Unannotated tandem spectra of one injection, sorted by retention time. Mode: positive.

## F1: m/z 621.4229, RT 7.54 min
66.9897/42; 74.0971/999; 76.0627/46; 85.0175/44; 107.0858/43; 135.0810/49; 147.1854/94; 183.1624/489; 185.1601/111; 223.9097/65; 371.7408/44

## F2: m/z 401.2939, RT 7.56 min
74.0970/999; 81.0708/45; 119.0862/45; 183.1621/104; 295.1708/50

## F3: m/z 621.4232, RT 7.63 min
74.0971/999; 75.1004/40; 147.1862/88; 183.1628/405; 185.1587/87

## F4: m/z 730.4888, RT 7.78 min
74.0971/999; 147.1855/115; 183.1623/734; 185.1596/143; 216.8778/171; 216.9033/80; 303.3180/63

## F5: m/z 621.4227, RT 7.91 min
74.0970/999; 93.1146/41; 147.1858/73; 183.1625/483; 185.1592/124; 303.3209/67; 584.0141/43

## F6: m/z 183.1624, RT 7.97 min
57.0707/101; 72.9375/55; 74.0970/999; 95.0858/41; 113.9639/208; 131.9745/102; 159.9456/47; 159.9689/55; 168.0928/53

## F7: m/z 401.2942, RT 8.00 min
74.0971/999; 183.1622/104

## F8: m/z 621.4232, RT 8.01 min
74.0971/999; 147.1858/90; 183.1624/470; 185.1593/100

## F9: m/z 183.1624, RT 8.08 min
57.0707/146; 72.9378/61; 74.0971/999; 95.0861/48; 109.1015/44; 113.9641/229; 131.9746/110; 141.9586/41; 159.9452/62; 159.9692/46

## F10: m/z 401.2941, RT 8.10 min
74.0970/999; 95.0863/42; 183.1620/114

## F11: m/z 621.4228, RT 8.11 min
74.0971/999; 147.1859/105; 174.1914/41; 183.1624/422; 185.1600/95; 219.0128/65; 219.0368/54

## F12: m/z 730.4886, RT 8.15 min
74.0970/999; 147.1853/118; 183.1624/753; 185.1590/122

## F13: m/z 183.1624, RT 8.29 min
57.0706/86; 72.9377/80; 74.0971/999; 113.9640/259; 131.9747/106; 155.0866/43; 159.9695/50

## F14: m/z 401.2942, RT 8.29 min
74.0970/999; 183.1626/131; 303.3199/53

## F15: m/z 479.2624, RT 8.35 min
74.0972/250; 75.1001/31; 142.8734/33; 303.3368/41; 350.8911/34; 421.2568/64; 479.2621/999

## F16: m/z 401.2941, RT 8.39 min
74.0971/999; 147.1861/41; 183.1625/143; 216.8932/168; 303.3356/43

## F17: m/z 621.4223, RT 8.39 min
74.0971/999; 147.1856/89; 183.1626/464; 185.1592/133; 621.4189/404

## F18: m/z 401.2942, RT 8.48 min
74.0971/999; 147.1860/49; 183.1624/137; 216.8704/74; 216.8969/100; 303.3199/53

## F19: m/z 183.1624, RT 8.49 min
57.0706/82; 72.9379/49; 74.0970/999; 95.0860/45; 113.9639/231; 131.9743/102; 141.9586/40; 159.9455/50; 159.9694/53

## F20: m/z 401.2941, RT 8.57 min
74.0971/999; 183.1621/129; 216.8838/186; 303.3206/51

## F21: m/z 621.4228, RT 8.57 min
57.0707/42; 74.0971/999; 147.1855/96; 183.1625/512; 185.1595/127; 621.4138/72

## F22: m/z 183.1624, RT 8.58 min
56.9428/42; 57.0706/108; 72.9379/95; 74.0971/999; 95.0859/45; 113.9640/280; 131.9745/132; 141.9590/41; 155.0852/61; 159.9459/46

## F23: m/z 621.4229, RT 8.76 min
74.0971/999; 147.1855/74; 183.1625/484; 185.1593/102; 219.9972/91

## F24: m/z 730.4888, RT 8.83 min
74.0971/999; 147.1860/141; 183.1623/850; 185.1592/170; 303.3223/56; 403.2899/52

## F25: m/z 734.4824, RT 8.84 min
53.0423/49; 74.0970/999; 86.9849/60; 89.1023/56; 147.1862/134; 159.0606/63; 183.1622/337; 185.1591/403; 197.7836/61; 209.1673/65

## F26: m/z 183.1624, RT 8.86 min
57.0706/116; 72.9378/68; 74.0971/999; 113.9641/219; 118.9675/42; 131.9742/120; 159.9692/53

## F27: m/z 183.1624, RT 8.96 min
57.0707/104; 72.9379/52; 74.0971/999; 113.9640/268; 131.9743/103; 159.9456/47; 159.9692/76; 168.0932/42

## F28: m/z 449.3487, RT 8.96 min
57.0707/108; 74.0971/947; 293.1862/46; 302.1867/78; 376.2597/999

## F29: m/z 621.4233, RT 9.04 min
74.0971/999; 147.1857/102; 183.1627/567; 185.1593/101; 218.9794/93

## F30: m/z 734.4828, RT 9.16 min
74.0971/999; 147.1857/161; 159.2066/62; 183.1620/439; 185.1598/470; 240.1283/50; 533.0775/61

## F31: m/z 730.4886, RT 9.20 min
74.0971/999; 147.1854/84; 183.1625/693; 185.1586/144; 218.1227/73; 218.1487/50; 292.2281/47

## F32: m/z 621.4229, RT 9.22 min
74.0971/999; 147.1862/67; 183.1624/462; 185.1591/113; 221.0536/54

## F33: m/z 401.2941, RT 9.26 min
74.0971/999; 183.1626/111; 303.3134/53; 343.1322/104

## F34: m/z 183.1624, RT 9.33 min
57.0707/136; 72.9377/42; 74.0971/999; 95.0860/46; 105.0338/149; 113.9641/239; 118.9677/62; 118.9916/40; 131.9742/98; 159.9691/48

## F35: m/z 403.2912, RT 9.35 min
57.0707/53; 74.0971/999; 183.1626/62; 219.0475/61; 219.0726/56; 283.2632/140; 284.2668/423; 343.1318/75; 375.1689/191; 398.1844/85

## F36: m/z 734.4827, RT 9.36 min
74.0971/999; 147.1861/118; 183.1624/431; 185.1593/401; 222.9874/66; 223.0087/76; 331.0743/77

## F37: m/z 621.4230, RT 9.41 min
74.0970/999; 147.1853/65; 183.1624/455; 185.1595/102

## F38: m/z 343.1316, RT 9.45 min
55.0551/44; 69.0702/50; 74.0969/48; 77.0060/58; 81.0706/45; 95.0160/109; 95.0862/63; 107.0857/54; 109.0653/55; 109.1016/46; 135.0810/53; 145.1008/50; 169.1016/57; 171.1171/46; 183.1169/46; 195.1176/51; 197.1336/46; 223.1484/55; 283.1684/72; 297.1848/59; 305.0030/80; 343.1311/999

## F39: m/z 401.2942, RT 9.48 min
74.0971/999; 80.9484/57; 183.1621/103; 343.1320/251

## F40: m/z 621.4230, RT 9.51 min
57.0705/42; 74.0970/999; 147.1857/96; 183.1624/537; 185.1592/125

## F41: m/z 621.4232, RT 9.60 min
74.0971/999; 147.1857/126; 183.1624/532; 185.1597/133; 216.8563/188; 303.3284/71

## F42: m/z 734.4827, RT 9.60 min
74.0970/999; 147.1856/58; 154.1019/54; 183.1619/328; 185.1596/353; 217.7941/294; 231.2929/49; 258.8370/63; 303.3170/58; 661.4542/51; 690.5293/73

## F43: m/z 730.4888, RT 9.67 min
74.0970/999; 147.1858/111; 183.1623/684; 185.1597/151; 220.1299/51

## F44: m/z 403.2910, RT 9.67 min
57.0707/53; 74.0971/999; 82.9458/47; 183.1628/85; 185.1600/40; 220.8566/47; 343.1296/86; 375.1677/204; 398.1859/102

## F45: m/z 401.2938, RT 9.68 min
57.0707/42; 74.0971/999; 80.9484/80; 183.1629/130; 343.1321/271

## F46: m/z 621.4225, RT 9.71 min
74.0971/999; 147.1857/96; 183.1624/474; 185.1597/147; 621.4164/167

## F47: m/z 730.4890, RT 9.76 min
74.0971/999; 147.1855/152; 183.1624/854; 185.1599/161; 292.2278/63; 605.4163/46; 650.4564/54

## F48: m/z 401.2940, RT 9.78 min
74.0971/999; 80.9486/139; 147.1852/45; 183.1622/97; 219.0055/71; 343.1314/539

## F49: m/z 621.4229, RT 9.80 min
74.0970/999; 147.1855/76; 183.1622/510; 185.1592/114; 621.4200/49

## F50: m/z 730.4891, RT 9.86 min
74.0971/999; 147.1862/128; 183.1626/710; 185.1584/161; 217.8721/86; 292.2276/47; 605.4240/59; 650.4545/53

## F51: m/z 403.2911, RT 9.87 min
74.0971/999; 82.9455/134; 105.0707/45; 157.1019/48; 183.1625/90; 303.3257/49; 343.1311/483; 345.1308/74; 375.1146/43; 375.1687/614; 398.1847/147

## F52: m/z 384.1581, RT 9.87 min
74.0971/670; 80.0803/65; 80.9484/102; 237.7812/59; 303.3201/110; 343.1319/999; 382.2309/64

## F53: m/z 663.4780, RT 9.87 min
57.0706/53; 74.0970/999; 219.8326/82; 343.1297/126; 543.3845/101

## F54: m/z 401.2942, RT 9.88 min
74.0971/982; 80.9485/287; 183.1627/77; 343.1314/999; 384.1565/45

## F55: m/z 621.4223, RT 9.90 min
57.0708/61; 74.0971/999; 147.1857/97; 183.1624/465; 185.1594/109; 303.3207/51; 621.4191/161

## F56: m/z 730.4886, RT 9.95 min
57.0703/40; 74.0971/999; 147.1857/131; 183.1624/854; 185.1591/171; 605.4202/55; 650.4515/51

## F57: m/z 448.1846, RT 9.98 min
57.0705/104; 74.0971/999

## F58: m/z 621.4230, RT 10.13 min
74.0970/999; 147.1856/98; 183.1624/551; 185.1586/143; 621.4182/49

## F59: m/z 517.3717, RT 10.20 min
74.0970/177; 80.9485/35; 88.0794/31; 194.2067/34; 199.8879/32; 218.1434/168; 262.2499/35; 303.3253/57; 343.1311/94; 459.3317/66; 517.3771/999

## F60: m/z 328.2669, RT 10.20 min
56.9972/262; 73.1082/290; 74.0968/547; 77.0060/357; 80.9487/892; 81.0707/406; 95.0163/999; 95.0860/376; 105.1379/346; 119.0851/326; 233.1459/307; 306.8403/301

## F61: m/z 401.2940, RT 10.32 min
74.0971/999; 80.9485/87; 183.1627/117; 343.1312/238

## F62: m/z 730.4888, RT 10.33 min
74.0971/936; 147.1857/174; 183.1624/999; 185.1588/169; 220.1084/83; 292.2290/56

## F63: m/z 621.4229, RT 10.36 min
74.0970/999; 147.1856/82; 183.1623/503; 185.1599/106; 219.8246/41; 219.8468/52; 621.4176/57

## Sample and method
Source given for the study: environmental samples
Acquired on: Q Exactive HF
Preparation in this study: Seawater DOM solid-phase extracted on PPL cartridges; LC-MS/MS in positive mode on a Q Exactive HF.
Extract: PPL solid-phase extraction
Method: LC-MS/MS positive mode, Q Exactive HF
Setting: incubation experiment E3
Material: seawater dissolved organic matter
Data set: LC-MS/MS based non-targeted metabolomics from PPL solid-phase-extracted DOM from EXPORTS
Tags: DOM, LC-MS/MS
